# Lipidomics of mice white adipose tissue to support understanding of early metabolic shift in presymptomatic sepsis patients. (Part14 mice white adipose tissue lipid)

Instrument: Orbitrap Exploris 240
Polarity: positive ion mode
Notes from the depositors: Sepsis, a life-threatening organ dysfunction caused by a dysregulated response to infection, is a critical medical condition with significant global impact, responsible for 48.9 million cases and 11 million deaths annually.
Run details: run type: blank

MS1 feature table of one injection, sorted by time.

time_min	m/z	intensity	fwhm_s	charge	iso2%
14.67	1484.432	6.9e4	5	1	89
14.68	637.469	6.2e4	6	-	-
14.70	804.087	5.2e4	5	-	-
14.71	624.138	6.2e4	5	-	-
14.71	523.205	5.8e4	17	-	-
14.71	666.001	5.5e4	20	-	-
14.72	817.275	6.5e4	7	-	-
14.72	1035.681	5.2e4	11	-	-
14.73	226.180	5.0e4	9	-	-
14.74	779.587	5.5e4	10	-	-
14.74	898.668	5.4e4	4	-	-
14.74	1146.341	5.4e4	4	-	-
14.75	847.294	1.5e5	4	1	44
14.75	642.603	9.8e4	7	1	-
14.75	776.573	6.9e4	17	-	-
14.76	846.293	1.6e5	5	-	-
14.76	607.567	7.6e4	5	-	-
14.76	777.574	6.5e4	8	-	-
14.76	578.437	6.1e4	7	-	-
14.76	614.572	5.4e4	28	-	-
14.76	653.408	5.1e4	16	-	-
14.77	812.696	1.0e5	7	1	-
14.77	663.531	9.5e4	5	-	-
14.77	933.694	6.4e4	7	-	-
14.78	1279.334	8.8e4	3	-	-
14.78	782.581	7.3e4	11	-	-
14.78	607.459	6.1e4	12	-	-
14.78	1278.334	6.0e4	3	-	-
14.79	835.615	5.1e4	5	-	-
14.79	1281.335	5.0e4	3	-	-
14.81	661.496	5.4e4	5	-	-
14.81	909.556	5.3e4	13	-	-
14.82	936.824	6.8e4	5	-	-
14.82	868.759	5.8e4	7	-	-
14.82	817.943	5.5e4	5	-	-
14.83	587.585	1.6e5	3	-	-
14.83	913.746	1.2e5	11	1	-
14.83	964.854	1.0e5	7	1	-
14.83	759.900	9.2e4	9	-	-
14.84	908.791	1.6e5	15	1	-
14.84	786.415	1.3e5	3	-	-
14.84	1320.456	7.1e4	3	1	-
14.84	557.348	6.6e4	32	-	-
14.84	1042.767	6.1e4	9	-	-
14.84	371.163	5.1e4	15	-	-
14.84	672.527	5.0e4	17	-	-
14.85	803.589	9.0e4	19	-	-
14.85	436.400	6.0e4	18	-	-
14.85	1014.253	5.7e4	11	-	-
14.86	811.603	8.8e4	5	-	-
14.86	836.219	7.6e4	23	-	-
14.86	543.842	6.1e4	15	-	-
14.86	927.269	5.5e4	5	-	-
14.86	279.159	5.1e4	5	-	-
14.87	740.676	1.7e5	9	1	-
14.87	689.569	1.7e5	5	1	-
14.87	1280.334	7.2e4	9	-	-
14.87	659.481	5.5e4	7	-	-
14.88	1023.303	1.5e5	3	-	-
14.88	1022.305	1.3e5	3	-	-
14.88	1024.621	6.5e4	67	-	-
14.89	878.817	1.5e5	7	1	-
14.90	743.546	1.3e5	8	-	-
14.90	408.368	1.3e5	13	-	-
14.90	798.593	1.3e5	15	-	-
14.90	694.520	1.3e5	5	-	-
14.90	662.497	1.2e5	11	-	-
14.90	394.353	1.2e5	455	-	-
14.90	730.534	9.9e4	8	-	-
14.90	450.415	9.7e4	35	-	-
14.90	298.082	9.5e4	11	-	-
14.90	836.616	9.2e4	7	3	-
14.90	893.545	9.2e4	97	-	-
14.90	469.393	8.4e4	8	-	-
14.90	201.008	7.8e4	63	-	-
14.90	554.426	7.3e4	25	-	-
14.90	211.144	7.3e4	85	-	-
14.90	615.488	6.9e4	96	-	-
14.90	281.905	5.9e4	21	-	-
14.90	497.424	5.5e4	32	-	-
14.92	687.507	1.4e5	4	-	-
14.92	743.633	1.2e5	5	-	-
14.92	346.009	1.1e5	30	-	-
14.92	908.552	1.1e5	17	-	-
14.92	617.467	1.1e5	5	-	-
14.92	710.519	1.1e5	5	-	-
14.92	778.914	1.0e5	11	-	-
14.92	739.886	9.4e4	9	-	-
14.92	776.574	9.0e4	9	-	-
14.92	391.284	8.7e4	14	-	-
14.92	571.461	8.6e4	31	-	-
14.92	876.532	7.9e4	50	-	-
14.92	239.103	6.8e4	79	-	-
14.92	668.656	6.3e4	7	-	-
14.92	628.464	6.3e4	11	-	-
14.92	410.347	4.9e4	7	-	-
14.93	839.622	1.8e5	4	2	-
14.93	720.873	1.6e5	8	-	-
14.93	514.395	1.5e5	246	-	-
14.93	724.538	1.4e5	7	-	-
